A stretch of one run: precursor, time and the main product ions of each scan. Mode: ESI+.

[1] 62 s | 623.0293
289.944(19)
331.955(20)
351.962(18)
393.972(30)
413.977(25)
415.971(19)
455.988(22)
475.994(24)
477.990(42)
540.006(71)
558.018(28)
623.034(100)

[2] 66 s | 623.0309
125.990(14)
269.935(11)
274.932(7)
287.948(10)
289.943(14)
291.939(8)
329.956(14)
331.954(26)
333.949(8)
351.959(15)
373.964(8)
393.971(29)
395.964(9)
413.976(20)
415.974(20)
455.989(23)
475.995(26)
477.991(33)
540.007(71)
558.017(29)
623.032(100)

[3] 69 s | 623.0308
125.992(9)
269.937(13)
287.947(9)
289.943(17)
290.929(10)
309.952(8)
331.954(27)
351.959(13)
352.944(8)
353.955(10)
393.971(40)
413.977(26)
415.971(13)
455.988(25)
457.985(11)
475.994(26)
477.990(43)
540.006(77)
541.010(11)
558.020(27)
623.031(100)

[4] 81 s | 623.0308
125.991(12)
248.917(8)
269.936(12)
287.947(9)
289.943(12)
291.939(9)
311.948(10)
331.954(21)
351.960(20)
352.945(8)
373.965(10)
393.970(41)
413.976(21)
415.971(27)
455.988(25)
457.985(10)
475.995(28)
477.989(40)
540.007(76)
541.008(11)
558.018(33)
623.032(100)

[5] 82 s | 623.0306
125.992(10)
186.962(8)
269.935(10)
274.932(7)
287.946(7)
289.943(16)
290.927(11)
291.938(9)
331.953(26)
351.961(19)
353.955(8)
393.970(33)
413.977(21)
415.972(19)
455.987(27)
457.985(9)
475.994(28)
477.990(41)
540.006(71)
541.008(10)
558.015(25)
623.031(100)

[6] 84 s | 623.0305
125.991(10)
269.937(13)
287.945(7)
289.943(15)
290.926(8)
291.936(8)
331.954(24)
349.963(8)
351.959(19)
353.956(10)
373.964(7)
393.970(37)
413.977(20)
415.973(23)
455.988(26)
457.986(11)
475.993(32)
477.990(39)
540.006(78)
541.007(9)
558.017(27)
623.032(100)

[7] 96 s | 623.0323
125.992(10)
269.937(11)
274.932(8)
287.946(9)
289.944(15)
290.928(9)
291.939(13)
309.953(12)
311.947(9)
331.953(23)
351.960(17)
353.956(10)
393.972(33)
413.976(29)
415.975(18)
455.987(27)
475.994(31)
477.990(39)
540.007(76)
541.009(11)
558.017(24)
623.033(100)

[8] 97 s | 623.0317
125.991(12)
269.937(12)
287.949(10)
289.944(16)
290.928(8)
291.937(8)
329.958(12)
331.955(24)
333.950(8)
351.961(17)
353.956(9)
373.965(11)
393.970(37)
413.977(24)
415.975(25)
455.990(26)
457.984(9)
475.994(29)
477.989(42)
540.006(74)
558.016(23)
623.032(100)

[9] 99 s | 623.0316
125.992(9)
269.936(10)
274.932(8)
289.942(13)
290.926(10)
291.939(11)
311.947(6)
329.959(8)
331.954(21)
351.961(17)
353.955(11)
373.963(9)
393.971(35)
413.977(25)
415.971(20)
455.988(26)
475.994(29)
477.989(35)
540.006(73)
541.008(9)
558.018(21)
623.032(100)

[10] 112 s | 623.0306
125.991(15)
269.938(16)
274.931(10)
289.943(15)
290.930(12)
291.940(9)
331.955(31)
333.951(9)
351.962(18)
352.947(9)
353.956(9)
391.975(8)
393.970(42)
413.976(24)
415.973(21)
455.987(29)
475.992(31)
477.989(48)
540.006(72)
541.010(11)
558.015(28)
623.031(100)

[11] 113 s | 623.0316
125.991(11)
269.938(14)
274.931(8)
287.948(13)
289.943(21)
290.926(9)
291.937(9)
329.959(8)
331.954(27)
351.960(13)
353.955(8)
393.970(39)
413.975(26)
415.973(25)
455.988(26)
457.985(9)
475.994(24)
477.989(44)
540.006(80)
541.010(12)
558.016(26)
623.032(100)

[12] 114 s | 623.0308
125.992(11)
267.942(10)
287.947(9)
289.943(17)
290.927(11)
291.938(14)
331.955(30)
333.950(10)
351.960(18)
352.944(11)
353.956(11)
373.965(15)
393.971(49)
413.977(27)
415.974(23)
455.987(31)
475.994(32)
477.991(49)
540.008(83)
541.008(13)
558.018(30)
623.032(100)

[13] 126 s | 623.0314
125.991(11)
247.932(7)
269.936(14)
289.944(16)
290.931(10)
291.940(9)
329.956(7)
331.954(21)
333.949(10)
351.960(12)
353.956(8)
393.971(36)
413.977(23)
415.971(18)
455.987(24)
457.984(8)
475.993(32)
477.990(44)
540.006(68)
541.011(10)
558.017(27)
623.032(100)

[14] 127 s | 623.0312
125.990(12)
269.937(9)
287.950(10)
289.943(18)
290.929(14)
291.939(12)
311.947(10)
329.959(9)
331.954(31)
351.961(17)
352.945(8)
393.971(30)
413.976(22)
415.971(15)
455.988(24)
475.993(29)
477.991(38)
540.007(67)
541.010(15)
558.015(34)
623.032(100)

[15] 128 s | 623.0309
125.991(13)
269.938(10)
287.948(11)
289.943(16)
290.926(10)
291.939(9)
311.946(7)
329.956(8)
331.954(23)
333.950(7)
349.962(7)
351.961(12)
353.955(9)
393.971(37)
413.977(24)
415.972(12)
455.987(27)
475.994(26)
477.988(37)
540.006(63)
558.015(22)
623.031(100)

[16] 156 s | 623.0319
125.991(11)
269.938(7)
289.943(16)
290.928(7)
291.940(8)
311.948(8)
329.957(11)
331.954(22)
351.961(18)
353.955(10)
373.964(10)
393.971(40)
395.967(9)
413.976(22)
415.972(23)
455.987(25)
475.995(34)
477.989(46)
540.006(82)
558.018(23)
623.031(100)

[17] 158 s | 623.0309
125.991(12)
269.936(10)
287.947(7)
289.943(17)
291.940(7)
292.923(8)
311.947(10)
331.953(25)
333.947(8)
351.959(12)
353.956(10)
373.966(8)
393.970(39)
413.977(22)
415.971(16)
455.987(27)
457.984(10)
475.994(28)
477.991(39)
540.006(70)
558.016(28)
623.031(100)

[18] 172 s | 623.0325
269.937(12)
289.942(20)
331.954(24)
351.958(17)
393.971(48)
413.977(22)
415.974(22)
455.988(27)
475.995(22)
477.988(42)
540.008(87)
558.017(28)
623.033(100)

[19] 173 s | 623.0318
289.943(14)
331.954(31)
393.971(39)
413.976(25)
415.971(21)
455.988(21)
475.992(31)
477.991(40)
540.004(77)
558.020(33)
623.032(100)

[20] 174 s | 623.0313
125.991(15)
289.945(18)
331.955(21)
351.959(19)
393.970(39)
413.979(19)
415.971(19)
455.986(25)
475.992(29)
477.989(41)
540.005(83)
558.016(31)
623.031(100)

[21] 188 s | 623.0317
125.991(10)
289.941(16)
331.955(23)
351.960(24)
393.970(35)
413.975(18)
415.973(16)
455.989(19)
475.991(27)
477.989(46)
540.007(67)
558.017(30)
623.031(100)

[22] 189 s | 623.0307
125.990(15)
289.942(19)
331.953(22)
333.949(14)
351.960(22)
373.966(15)
393.971(39)
413.977(23)
415.972(19)
455.988(27)
475.992(22)
477.988(42)
540.006(80)
558.017(27)
623.032(100)

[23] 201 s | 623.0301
290.927(12)
331.952(23)
393.973(42)
413.978(20)
415.973(19)
455.987(34)
475.991(32)
477.989(35)
540.007(75)
558.019(29)
623.031(100)

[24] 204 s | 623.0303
125.991(14)
289.944(15)
331.955(22)
351.959(13)
393.970(27)
413.975(24)
415.974(23)
455.986(27)
475.994(23)
477.990(39)
540.006(70)
558.018(20)
623.031(100)

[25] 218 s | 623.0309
125.990(11)
269.938(12)
287.947(9)
289.942(13)
331.952(20)
351.960(14)
393.971(35)
413.977(33)
415.973(23)
455.987(28)
475.994(28)
477.987(43)
540.005(72)
541.007(14)
558.018(28)
623.032(100)

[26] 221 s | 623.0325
125.991(13)
269.935(13)
274.931(10)
287.947(12)
289.943(16)
331.954(35)
351.958(17)
352.944(12)
393.971(51)
395.965(13)
413.976(25)
415.972(25)
455.989(26)
475.994(38)
477.987(39)
540.006(76)
558.016(30)
623.033(100)

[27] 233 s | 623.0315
125.991(14)
267.942(10)
269.938(11)
287.947(11)
289.943(15)
290.929(12)
291.939(11)
331.953(24)
351.960(18)
353.953(13)
393.973(30)
413.975(21)
415.973(17)
455.988(34)
475.993(29)
477.990(42)
540.006(80)
558.015(27)
623.031(100)

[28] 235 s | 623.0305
269.936(15)
274.932(9)
287.947(9)
289.943(19)
311.947(10)
331.953(31)
333.949(10)
351.961(16)
373.966(10)
393.970(34)
413.979(25)
415.973(21)
455.986(18)
475.992(29)
477.989(44)
540.007(75)
541.010(11)
558.017(22)
623.032(100)

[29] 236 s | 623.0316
125.991(12)
269.938(12)
274.931(8)
289.943(17)
309.951(9)
331.954(28)
351.959(16)
353.955(14)
373.965(9)
393.971(35)
413.976(27)
415.973(14)
455.987(21)
457.981(10)
475.994(27)
477.991(40)
540.006(77)
558.016(32)
623.033(100)

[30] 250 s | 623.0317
125.991(13)
289.945(11)
290.926(11)
291.937(8)
331.954(20)
351.958(18)
393.972(38)
413.979(24)
415.973(17)
455.989(23)
475.995(24)
477.988(38)
540.008(71)
558.017(28)
623.032(100)

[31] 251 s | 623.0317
125.990(8)
186.963(8)
269.939(16)
287.948(9)
289.944(18)
331.954(25)
351.959(19)
353.953(13)
393.971(50)
413.977(26)
415.975(24)
455.988(31)
475.993(32)
477.990(46)
540.006(81)
558.018(29)
623.031(100)

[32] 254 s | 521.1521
123.067(20)
167.016(13)
168.023(10)
169.030(5)
181.086(5)
213.004(8)
215.994(6)
231.014(46)
245.102(6)
261.098(5)
291.145(100)
292.149(17)
521.151(52)

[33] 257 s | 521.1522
123.066(18)
167.016(9)
168.023(7)
169.030(7)
213.004(10)
215.990(6)
231.013(42)
232.017(5)
291.145(100)
292.147(15)
521.152(73)

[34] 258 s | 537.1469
123.067(20)
181.086(3)
213.975(54)
214.978(4)
215.972(4)
216.963(4)
228.999(16)
231.984(7)
247.008(5)
261.097(4)
291.145(100)
292.150(13)
535.186(7)
537.146(62)

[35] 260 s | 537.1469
123.066(14)
181.085(4)
213.975(44)
214.979(5)
228.998(13)
231.986(6)
247.010(5)
261.097(4)
291.145(100)
292.149(17)
535.185(9)
537.147(64)

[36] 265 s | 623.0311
125.991(13)
267.942(12)
269.938(12)
287.947(11)
289.942(18)
290.929(9)
291.939(9)
329.957(12)
331.954(24)
351.959(13)
393.970(35)
395.963(11)
413.975(23)
415.971(21)
455.989(22)
475.994(30)
477.989(39)
540.006(73)
541.010(12)
558.015(24)
623.032(100)

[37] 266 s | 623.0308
125.991(12)
269.935(9)
287.947(10)
289.943(15)
290.927(13)
291.937(12)
331.953(22)
351.960(18)
353.956(14)
373.966(10)
393.971(39)
395.966(8)
413.977(21)
415.975(15)
455.986(24)
457.985(11)
475.994(28)
477.988(43)
540.006(70)
541.010(13)
558.018(27)
623.033(100)

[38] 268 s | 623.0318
125.991(12)
269.935(12)
289.942(13)
290.926(12)
291.937(11)
329.960(11)
331.955(21)
351.960(16)
393.970(35)
413.978(24)
415.971(17)
455.987(21)
475.996(26)
477.990(46)
540.007(67)
558.017(27)
623.032(100)

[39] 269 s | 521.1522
123.043(3)
123.066(19)
139.020(3)
167.016(13)
168.023(10)
169.031(5)
181.084(3)
183.011(3)
184.018(6)
213.003(12)
214.011(4)
215.991(4)
230.117(3)
231.014(46)
232.018(4)
233.010(3)
261.098(5)
275.115(4)
291.145(100)
292.148(15)
521.152(51)

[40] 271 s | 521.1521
123.066(17)
167.016(10)
168.024(10)
169.031(5)
181.086(4)
184.018(3)
213.004(12)
214.013(5)
215.992(6)
231.014(47)
232.017(5)
275.114(3)
291.145(100)
292.148(13)
521.152(70)

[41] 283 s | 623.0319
125.992(10)
269.936(16)
287.947(10)
289.943(16)
290.926(13)
291.938(12)
309.950(9)
331.955(25)
333.948(10)
351.960(18)
353.959(10)
393.971(35)
413.977(23)
415.973(20)
455.987(27)
475.994(25)
477.988(40)
540.006(74)
558.016(29)
623.033(100)

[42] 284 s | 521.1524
123.044(3)
123.066(22)
167.015(12)
168.023(7)
169.030(6)
181.085(3)
183.011(4)
184.018(5)
198.034(3)
213.004(12)
214.009(5)
215.991(5)
230.116(3)
231.014(49)
232.017(5)
233.010(3)
245.103(3)
261.098(5)
275.114(5)
291.145(100)
292.148(14)
521.153(45)

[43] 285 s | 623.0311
125.990(10)
269.936(12)
289.942(13)
311.947(8)
331.953(22)
333.951(10)
351.960(12)
393.970(31)
413.978(25)
415.972(22)
455.987(22)
475.993(27)
477.990(36)
540.005(67)
558.016(26)
623.031(100)

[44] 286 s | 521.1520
123.044(3)
123.066(19)
167.015(11)
168.023(7)
169.031(3)
181.086(3)
183.010(3)
184.018(5)
213.004(10)
214.011(4)
215.990(5)
230.115(2)
231.014(46)
232.019(4)
233.010(3)
245.103(3)
261.097(4)
275.114(4)
291.145(100)
292.147(14)
521.152(65)

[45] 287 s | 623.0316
125.990(9)
269.937(11)
274.931(12)
287.947(10)
289.943(17)
291.939(13)
331.953(31)
351.958(25)
393.971(39)
413.975(27)
415.974(23)
455.986(27)
457.981(11)
475.995(32)
477.990(42)
540.006(71)
558.017(36)
623.030(100)

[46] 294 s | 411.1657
181.086(18)
215.091(6)
225.076(83)
226.079(10)
243.086(7)
337.133(6)
349.129(5)
353.124(9)
363.108(7)
365.124(5)
367.139(5)
375.108(5)
379.104(10)
381.118(6)
383.171(6)
393.119(10)
409.151(35)
411.166(100)

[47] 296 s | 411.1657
162.065(8)
163.049(4)
181.085(21)
215.094(4)
225.076(100)
226.080(12)
243.086(6)
321.134(5)
322.143(7)
348.122(7)
349.128(4)
353.126(11)
363.111(7)
365.125(6)
367.138(8)
379.102(11)
381.116(6)
383.171(7)
393.121(7)
395.134(6)
409.150(33)
411.165(88)

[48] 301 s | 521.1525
123.043(4)
123.066(19)
167.016(12)
168.023(9)
169.031(5)
181.085(3)
183.010(3)
184.019(4)
213.003(11)
214.011(5)
215.990(6)
230.115(4)
231.014(48)
232.016(4)
233.010(3)
245.104(3)
261.098(5)
275.114(4)
276.121(2)
291.145(100)
292.148(15)
521.153(57)

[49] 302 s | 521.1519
123.044(3)
123.066(20)
167.016(12)
168.023(8)
169.031(6)
181.086(3)
183.011(3)
184.019(5)
213.003(9)
214.011(5)
215.991(5)
230.116(3)
231.014(45)
232.017(5)
233.010(2)
245.103(3)
258.112(2)
261.098(4)
275.114(4)
291.145(100)
292.148(15)
521.152(46)

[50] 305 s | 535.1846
123.066(6)
157.031(11)
171.011(4)
181.085(3)
185.026(10)
275.114(3)
290.136(4)
291.145(32)
292.148(4)
304.152(4)
331.140(12)
332.144(3)
413.143(3)
415.145(4)
442.131(4)
443.138(13)
444.141(3)
457.156(2)
461.149(14)
462.152(4)
503.159(3)
535.185(100)

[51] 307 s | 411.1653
162.066(5)
163.050(3)
181.085(14)
215.093(6)
225.077(90)
226.080(13)
243.088(6)
321.134(5)
322.142(7)
337.130(4)
349.128(5)
350.137(4)
353.124(11)
363.111(3)
365.124(5)
367.140(7)
377.125(3)
381.120(6)
383.172(7)
395.135(6)
409.151(7)
411.166(100)

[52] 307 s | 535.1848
123.066(8)
143.017(3)
157.031(10)
171.011(4)
185.026(9)
275.113(3)
290.138(4)
291.145(32)
292.148(5)
304.151(4)
331.139(12)
332.144(2)
413.145(3)
414.153(2)
415.144(5)
442.130(3)
443.138(10)
461.148(16)
462.151(3)
471.130(2)
503.160(3)
535.185(100)

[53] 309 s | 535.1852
123.066(8)
157.032(12)
171.011(5)
181.085(4)
185.026(9)
290.137(4)
291.145(31)
292.150(5)
303.145(4)
304.153(4)
331.141(11)
332.142(3)
413.142(3)
415.144(6)
442.131(5)
443.139(13)
457.152(3)
461.149(14)
462.152(3)
503.155(3)
535.184(100)

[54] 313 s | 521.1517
123.043(3)
123.066(16)
167.015(11)
168.023(8)
169.031(5)
181.085(3)
183.010(3)
184.018(4)
213.003(10)
214.010(5)
215.990(5)
230.116(4)
231.014(45)
232.017(5)
233.010(3)
245.103(2)
261.098(4)
275.113(4)
276.120(2)
291.144(100)
292.148(16)
521.151(70)

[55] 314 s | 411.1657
162.066(4)
181.086(13)
215.091(4)
225.076(69)
226.079(10)
243.087(7)
322.141(4)
337.128(4)
348.120(6)
349.126(5)
353.123(8)
363.107(6)
365.121(4)
367.139(5)
375.110(3)
379.103(10)
381.116(5)
383.171(6)
393.120(7)
395.136(4)
409.150(36)
411.165(100)

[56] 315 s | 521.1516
123.044(3)
123.066(17)
167.016(11)
168.023(8)
169.031(5)
181.085(3)
183.010(3)
184.018(5)
213.003(10)
214.010(5)
215.990(5)
230.116(3)
231.014(46)
232.017(5)
233.011(3)
245.103(2)
261.098(5)
275.113(4)
276.121(2)
291.145(100)
292.148(16)
521.151(62)

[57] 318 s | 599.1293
123.067(7)
245.948(6)
257.947(47)
258.953(12)
259.944(6)
260.936(6)
272.970(5)
275.958(27)
291.145(100)
292.150(13)
308.991(19)
599.130(75)

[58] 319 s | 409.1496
178.060(3)
181.086(4)
225.076(19)
228.064(3)
241.072(11)
242.077(4)
347.113(5)
348.121(17)
349.124(5)
351.107(9)
363.108(18)
364.114(3)
365.126(5)
375.109(10)
376.114(4)
379.104(34)
380.107(10)
393.120(24)
394.124(6)
409.151(100)

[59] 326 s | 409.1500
178.061(3)
225.076(8)
228.065(3)
229.072(3)
241.073(12)
242.077(4)
347.114(5)
348.122(22)
349.125(4)
351.109(8)
363.110(15)
364.114(4)
365.122(5)
375.109(11)
376.113(4)
379.104(39)
380.109(9)
393.119(26)
394.122(7)
409.150(100)

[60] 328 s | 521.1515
123.066(23)
167.016(8)
168.023(9)
169.030(6)
181.086(7)
184.018(6)
213.004(10)
214.012(5)
215.991(6)
231.014(46)
232.017(5)
245.102(4)
291.145(100)
292.149(15)
519.136(19)
521.152(76)

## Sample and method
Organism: Burkholderia cenocepacia
Acquired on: impact II
Genotype: hmgA mutant (pyomelanin-producing)
Method: positive mode, impact II
Medium: M9 minimal medium
Extract: ethyl acetate
Strain: K56-2
Title: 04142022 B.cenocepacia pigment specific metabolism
